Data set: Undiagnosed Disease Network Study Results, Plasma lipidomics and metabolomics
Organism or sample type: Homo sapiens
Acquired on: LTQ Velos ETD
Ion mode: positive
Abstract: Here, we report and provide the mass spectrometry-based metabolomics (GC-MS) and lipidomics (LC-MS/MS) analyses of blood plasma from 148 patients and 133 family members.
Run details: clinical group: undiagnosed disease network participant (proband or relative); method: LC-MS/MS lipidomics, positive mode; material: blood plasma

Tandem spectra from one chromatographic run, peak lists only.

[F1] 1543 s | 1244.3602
S (20-100%): 1241.7802; 1227.8820; 1227.0970; 1226.4945; 1209.5112; 1207.7625; 1182.7317; 953.3286; 896.5179. M (5-20%): 1230.6509; 1214.9301; 1202.2155; 1188.1375; 1146.9452; 1131.9568; 1129.6302; 1127.7233; 1113.8894; 1012.8736; 1005.0570; 964.7524; 959.7886; 957.1603; 949.6200; 935.9835; 831.2037; 817.6822. W (0-5%): 1225.7147.

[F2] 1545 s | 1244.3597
S (20-100%): 1227.0695; 1225.9922; 1209.0067; 1186.4264; 1158.0396; 1156.5001; 1112.0217. M (5-20%): 1227.9972; 1212.7277; 1206.5841; 1201.7314; 1201.0613; 1176.8413; 1074.7322; 1071.9832; 1036.4590; 997.9561; 923.7881; 833.7010; 775.6765; 595.3939; 481.4127; 293.1797. W (0-5%): 1182.1019.

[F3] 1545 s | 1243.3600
S (20-100%): 1225.7728; 1224.9291. M (5-20%): 1227.7267; 1209.7903; 1208.0879; 1205.9390; 1182.8010; 1110.7444; 1039.0146; 1002.3021; 985.6721; 956.9907; 922.3950; 917.5185; 824.7130; 580.5391. W (0-5%): 1085.0001; 982.8678.

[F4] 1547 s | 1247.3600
S (20-100%): 1230.0374; 1228.8350; 1224.7982; 1214.9581; 1212.8412; 1210.8755; 1209.9984; 1205.3109; 1203.6445; 1201.5680; 1197.8970; 1191.9220; 1191.2911; 1162.9130; 1134.1727; 1130.8076; 1115.0465; 1113.8722; 1085.8729; 1015.2665; 922.6665; 807.8958; 465.4721; 298.0886. M (5-20%): 1110.7510; 1010.8842; 1001.7120; 999.2336.

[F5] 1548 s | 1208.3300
S (20-100%): 1106.9738; 1019.5741; 1010.5888; 555.3238; 487.4091; 403.9684; 356.0596; 237.9889; 224.0991; 202.2359.

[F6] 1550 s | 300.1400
S (20-100%): 283.0874; 282.1265; 177.9771. M (5-20%): 284.1620; 281.2328; 268.1612; 258.1546; 254.1630; 239.9939; 225.9393; 218.7766; 215.9742; 211.1293; 209.9374; 192.1757; 153.9612; 125.0199; 114.1056; 109.0654; 106.0143. W (0-5%): 265.2883; 177.1851; 96.9409.

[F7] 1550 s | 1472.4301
S (20-100%): 1454.1996; 1426.6361; 1423.3671; 1422.6656; 1339.9537; 1208.9908; 1188.3129; 1137.5583; 1020.1624. M (5-20%): 1450.8002; 1441.5028; 1415.0712; 1412.4004; 1384.2371; 1368.2515; 1330.1329; 1280.2214; 1199.7208; 1178.1725; 1156.1404; 1131.6497; 1090.8640; 1051.0880; 1011.0735; 955.1201; 871.7128; 809.3525; 774.8523.

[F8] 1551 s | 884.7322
S (20-100%): 867.6767; 575.4299; 573.4416. M (5-20%): 866.9144; 865.8575; 849.7204; 611.3667.

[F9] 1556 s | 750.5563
S (20-100%): 733.5994; 732.5848; 731.9053; 715.5434; 692.3687; 549.5211; 390.2083; 361.2541. M (5-20%): 741.9841; 714.4993; 704.5126; 690.5807; 689.6574; 676.5735; 665.0283; 663.4578; 626.5220; 614.1906; 591.6062; 563.2994; 522.6560; 507.5867; 494.2785; 493.4005; 479.4655; 451.3582; 387.1623; 364.2981.

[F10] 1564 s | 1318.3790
S (20-100%): 1300.8347; 1298.7213; 1281.5721; 1268.9791; 1267.8793; 1205.8757; 1186.7250; 860.7668. M (5-20%): 1302.4501; 1285.3126; 1283.6492; 1266.8931; 1259.9277; 1245.7488; 1196.1503; 1121.2281; 1055.8295; 970.9914; 672.6353; 607.3149.

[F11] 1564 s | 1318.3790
S (20-100%): 1302.3810; 1301.7434; 1300.8538; 1299.9379; 1291.3125; 1275.4717; 1274.0342; 1260.7141; 1258.5262; 1149.7887; 1072.7981; 982.6972; 972.0808; 917.6539; 891.7482; 831.7409; 323.1670. M (5-20%): 1254.7061; 1252.9742; 1227.3495; 1206.8894; 1077.9041; 1010.1503; 958.3790; 600.4899; 421.4225.

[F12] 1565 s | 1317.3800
S (20-100%): 1315.8364; 1299.2469; 1257.3047. M (5-20%): 1300.1575; 1282.8020; 1270.7203; 1269.3921; 1268.2625; 1244.3064; 1241.2886; 1231.8790; 1230.0096; 1226.8776; 1186.1427; 1181.7496; 1174.2610; 1168.6477; 1155.9724; 1117.3898; 1092.2037; 1083.0682; 1031.9966; 972.8815; 941.0923; 820.8755; 818.5502; 543.1769; 479.1544.

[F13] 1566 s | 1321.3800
S (20-100%): 1303.8938; 1302.7893; 1271.7816; 1269.6201; 1262.8187; 1261.9479; 1261.2167; 1249.7117; 1235.9290; 1189.8491; 1068.5079; 987.7746; 986.8756; 694.3448; 618.6446. M (5-20%): 1289.9410; 1259.3602; 1247.3724; 1234.2736; 1151.0515; 1123.0596; 1036.2872; 985.6858; 968.6793; 871.0914; 824.5624; 783.4189; 641.4284.

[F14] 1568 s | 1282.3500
S (20-100%): 1282.3344. M (5-20%): 1264.8292; 1264.0781; 1027.7437; 506.1023; 505.1230; 504.0869; 433.0831; 432.0634; 431.0757; 430.0997; 359.1290; 358.0662; 357.0377; 356.0340; 355.1138; 343.1101; 283.0550; 282.1234. W (0-5%): 1223.9449; 1219.7649; 1070.8470; 1066.1483; 429.1871; 371.2180; 360.2131; 325.0013; 281.0208.

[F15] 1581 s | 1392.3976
S (20-100%): 1375.8790; 1349.5510; 1341.7352; 1333.1221; 1275.2227; 1249.0514; 1112.8057; 1099.1433. M (5-20%): 1358.0790; 1348.8385; 1331.7443; 1328.1257; 1305.2961; 1297.9944; 1234.8992; 1064.1398. W (0-5%): 1306.5667.

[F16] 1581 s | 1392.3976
S (20-100%): 1374.9098; 1355.3909; 1350.5983; 1338.8148; 1296.9353; 1220.0457; 813.6606. M (5-20%): 1385.7670; 1339.9208; 1328.8663; 1326.7399; 1307.3113; 1261.4298; 1249.0042; 1211.0531; 1205.1772; 1182.6387; 1139.9514; 1124.2283; 805.3671; 794.4039; 555.6305. W (0-5%): 1177.9637; 760.2552.

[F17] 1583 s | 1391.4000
S (20-100%): 1374.2966; 1373.5283; 1348.0303; 1330.2964; 1295.9463; 1133.8442; 1023.4625; 1004.8104; 713.4211. M (5-20%): 1333.4796; 1332.1776; 1326.2134; 1314.1619; 1306.9692; 1294.7241; 1280.9055; 1231.3324; 1055.7677; 899.6732; 842.8835; 787.6816; 600.2438; 594.2087. W (0-5%): 1372.3170; 1330.9785.

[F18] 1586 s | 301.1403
S (20-100%): 283.2303; 259.2935; 245.0335; 227.0946; 197.1334. M (5-20%): 260.2702; 243.1795; 215.2729; 212.2064; 207.0859; 202.0930; 185.0610; 173.0960; 137.0873; 115.0753; 110.9127; 101.0299. W (0-5%): 272.9585; 231.2383; 106.0200.

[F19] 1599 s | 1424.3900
S (20-100%): 503.0276; 429.0126; 354.9835; 340.9653. M (5-20%): 1406.8705; 414.9536; 359.0001; 326.8851; 324.9294. W (0-5%): 369.2019.

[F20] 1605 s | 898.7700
S (20-100%): 881.6310; 601.4176; 600.4389. M (5-20%): 880.6790; 599.4496. W (0-5%): 863.6303.

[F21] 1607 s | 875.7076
S (20-100%): 875.7007; 619.4708; 597.4939; 595.4761. M (5-20%): 621.4783; 573.4975. W (0-5%): 620.4916; 598.4924; 596.4919; 593.4800; 575.4970.

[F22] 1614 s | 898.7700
S (20-100%): 881.7402; 602.5212; 601.5228. M (5-20%): 880.7492; 863.7562; 603.5297; 600.5342; 599.5187; 598.5669.

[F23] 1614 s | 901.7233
S (20-100%): 623.4962; 621.5008; 619.5123. M (5-20%): 645.4962; 624.4684; 622.5346; 620.5216; 601.6268; 599.5048; 597.5108. W (0-5%): 883.7908.

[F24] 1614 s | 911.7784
S (20-100%): 892.6690; 250.0890.

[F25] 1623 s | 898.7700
S (20-100%): 881.6526; 625.4259; 577.4173; 576.4427; 575.4536. M (5-20%): 880.7830; 863.6286; 624.4222; 623.4073; 601.4221; 600.4119; 599.4252. W (0-5%): 287.1348.

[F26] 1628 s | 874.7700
S (20-100%): 857.7358; 856.8208; 601.5643; 600.5762; 577.4978; 576.5415; 575.5881; 574.6017. M (5-20%): 839.7563; 603.5400; 602.5566; 599.6062; 573.5627.

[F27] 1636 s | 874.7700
S (20-100%): 857.6614; 601.4487; 600.4547; 577.4465; 576.4554. M (5-20%): 856.7066; 839.6592; 599.4430; 579.4644; 578.4581; 575.4569; 574.4455.

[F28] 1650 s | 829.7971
S (20-100%): 570.4881; 523.4736. M (5-20%): 812.7068; 571.3055. W (0-5%): 524.3728.

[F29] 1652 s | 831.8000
S (20-100%): 572.4691; 571.5398; 570.5865; 525.4048; 524.4246. M (5-20%): 814.7078; 523.4266.

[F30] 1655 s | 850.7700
S (20-100%): 833.7483; 579.4804; 578.4910; 577.4720; 576.4862; 575.5123; 553.4630; 552.4679; 551.4703; 550.4962; 549.4460. M (5-20%): 605.5046; 604.5135.

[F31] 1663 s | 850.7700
S (20-100%): 577.4923; 576.5147; 575.5214; 553.4909; 552.5190; 551.5298. M (5-20%): 833.6654; 579.5054; 550.4843. W (0-5%): 578.5298.

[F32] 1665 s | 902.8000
S (20-100%): 885.7133; 605.4670; 604.4749; 603.4738; 602.4718; 601.4922. M (5-20%): 884.8437; 867.7029; 629.4567; 600.4924; 578.4385. W (0-5%): 628.5106; 599.4802.

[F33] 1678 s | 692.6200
S (20-100%): 675.5618; 371.4371; 370.3457; 369.4539. M (5-20%): 674.5472; 632.1285. W (0-5%): 203.0472.

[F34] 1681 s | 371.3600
S (20-100%): 289.2854; 288.3390; 275.3195; 274.2841; 261.2320; 260.2086; 259.2438; 258.2805; 245.2452; 244.2251; 243.2408; 235.2072; 234.2605; 230.2179; 217.2343; 216.2526; 204.1979; 203.1471; 190.2210; 176.1014; 163.1373; 162.1124; 161.1311; 150.1346; 148.0602; 147.0518; 136.0956; 135.0997.

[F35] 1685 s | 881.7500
S (20-100%): 625.4305; 599.4241. M (5-20%): 626.4205; 603.4161; 600.4286; 597.4566; 577.4326. W (0-5%): 580.4797.

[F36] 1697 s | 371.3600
S (20-100%): 289.2898; 288.2761; 275.3116; 274.2942; 261.2255; 260.2521; 259.2563; 258.2553; 248.2874; 245.2197; 244.2279; 243.2600; 235.2502; 234.2432; 230.2262; 216.1457; 204.2198; 190.1547; 176.1111; 175.1411; 163.1441; 162.1158; 161.1420; 149.0837; 148.1095; 147.0780; 136.0399; 135.0425.

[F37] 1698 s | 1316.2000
S (20-100%): 1298.9862; 1297.9567. M (5-20%): 1300.0520; 1284.5747; 1278.7615; 1270.7261; 1266.9614; 1266.2290; 1254.4479; 1226.7749; 1183.8209; 991.8808; 958.5331; 911.9316; 903.8041; 863.8287. W (0-5%): 1172.0587.

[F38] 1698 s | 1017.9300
S (20-100%): 649.4698; 647.4731; 369.2307. M (5-20%): 565.4246; 493.3457. W (0-5%): 729.5790.

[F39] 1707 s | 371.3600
S (20-100%): 289.2015; 288.2053; 275.2150; 274.2107; 261.1763; 260.1890; 259.2495; 258.1721; 245.1557; 244.1655; 243.0712; 235.1366; 234.2550; 230.1656; 216.0998; 205.1070; 204.1451; 190.1071; 189.1187; 176.0760; 163.0667; 162.0537; 161.0605; 149.1288; 148.0490; 146.9873; 135.9935; 135.0287.

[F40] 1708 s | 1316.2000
S (20-100%): 1298.9818; 1298.0781; 1297.4326. M (5-20%): 1281.1423; 1272.1230; 1267.7911; 1266.8285; 1264.7356; 1259.9871; 1258.2471; 1254.0803; 1242.3838; 1228.0968; 1226.9783; 1225.9539; 1183.8572; 1182.8787; 991.8087; 983.9160; 947.7241; 813.0535; 797.6243; 585.2232. W (0-5%): 1284.0487; 1274.1096; 1184.7511; 1141.8293; 1016.7220.

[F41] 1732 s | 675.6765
S (20-100%): 369.2419; 307.2350; 306.1681; 305.1377. M (5-20%): 657.5026; 370.2862; 179.2245. W (0-5%): 371.3567.

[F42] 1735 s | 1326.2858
S (20-100%): 1318.7269; 1308.7965; 1282.1310; 1280.8086; 1278.8055; 1272.2181; 1270.7242; 1208.7239; 1165.9128; 1053.0458; 886.0688; 655.2878. M (5-20%): 1299.4355; 1292.8480; 1279.8219; 1268.8149; 675.5520; 647.4639.

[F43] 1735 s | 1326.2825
S (20-100%): 1309.2888; 1307.1521; 1286.3657; 1282.8738; 1272.2812; 1269.8523; 1268.4561; 1245.8579; 1207.6926; 1168.1730; 1092.9413; 831.8564; 781.7496; 732.4090; 674.6373. M (5-20%): 1296.1205; 1178.1166; 1172.0928; 937.7680.

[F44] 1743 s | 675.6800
S (20-100%): 307.2438; 306.2110; 305.2002. M (5-20%): 657.5524; 370.3633; 369.3006. W (0-5%): 371.3810.

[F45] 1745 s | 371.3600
S (20-100%): 289.2190; 288.2178; 275.2841; 274.2886; 261.1901; 260.1982; 259.2144; 258.1820; 245.1668; 244.1731; 235.1588; 234.1466; 230.1846; 220.1275; 216.1168; 205.1100; 204.1202; 203.1090; 190.1516; 176.0958; 163.1153; 162.0861; 161.0410; 149.0390; 148.0404; 147.0472; 136.0052; 135.1181.

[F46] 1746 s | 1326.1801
S (20-100%): 1314.2087; 1309.2124; 1308.5187; 1297.7533; 1296.0980; 1283.2957; 1278.8008; 1266.8881; 1240.9506; 732.4570; 537.3304; 499.4084. M (5-20%): 1310.1165; 1268.2256; 1235.6140; 1231.8821; 1206.2949; 1169.8066; 1139.7588; 701.3812; 565.3771.

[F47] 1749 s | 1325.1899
S (20-100%): 1318.2338; 1307.9283; 1306.7452; 1295.4910; 1294.8344; 1285.8441; 1278.9961; 1276.6771; 1268.8081; 1265.1096; 1240.4131; 1236.0621; 1207.3176; 1133.0570; 1080.9724; 1071.4343; 1035.4255; 986.8434; 699.7914; 447.2154. M (5-20%): 1297.8038; 1293.8555; 1283.1396; 1149.4694; 1104.6597; 1103.3137; 965.7197; 615.5247.

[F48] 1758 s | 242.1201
S (20-100%): 224.0056; 182.1430. M (5-20%): 225.1541; 205.1618; 200.0768; 196.0519; 184.0951; 183.1047; 169.0585; 142.1772; 127.9320. W (0-5%): 199.1847; 197.2513.

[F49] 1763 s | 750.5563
S (20-100%): 733.5428; 732.6746; 731.9393; 715.5765; 714.5261; 692.1833; 690.5870; 664.8600; 663.5379; 662.5906; 636.3238; 626.7433; 614.8267; 487.2565. M (5-20%): 716.4764; 693.2670; 687.7495; 676.5125; 674.3480; 665.5245; 648.5922; 632.8972; 613.6353; 576.4597; 560.2461; 489.5869; 390.3347; 312.3523.

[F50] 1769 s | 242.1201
S (20-100%): 225.1064; 224.2259; 182.9754; 181.9582. M (5-20%): 206.0390; 200.0650; 199.1675; 197.1676; 196.1388; 184.1126; 169.1295; 161.0558; 153.1500; 98.0789. W (0-5%): 204.9378; 127.9565.

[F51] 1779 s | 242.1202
S (20-100%): 224.1371; 199.9656; 182.9942; 182.0648; 168.8199. M (5-20%): 225.2147; 214.1433; 206.1431; 201.1572; 196.1736; 194.9746; 184.0817; 137.0932; 127.0728; 98.0479. W (0-5%): 153.1487; 112.0711; 99.0209.
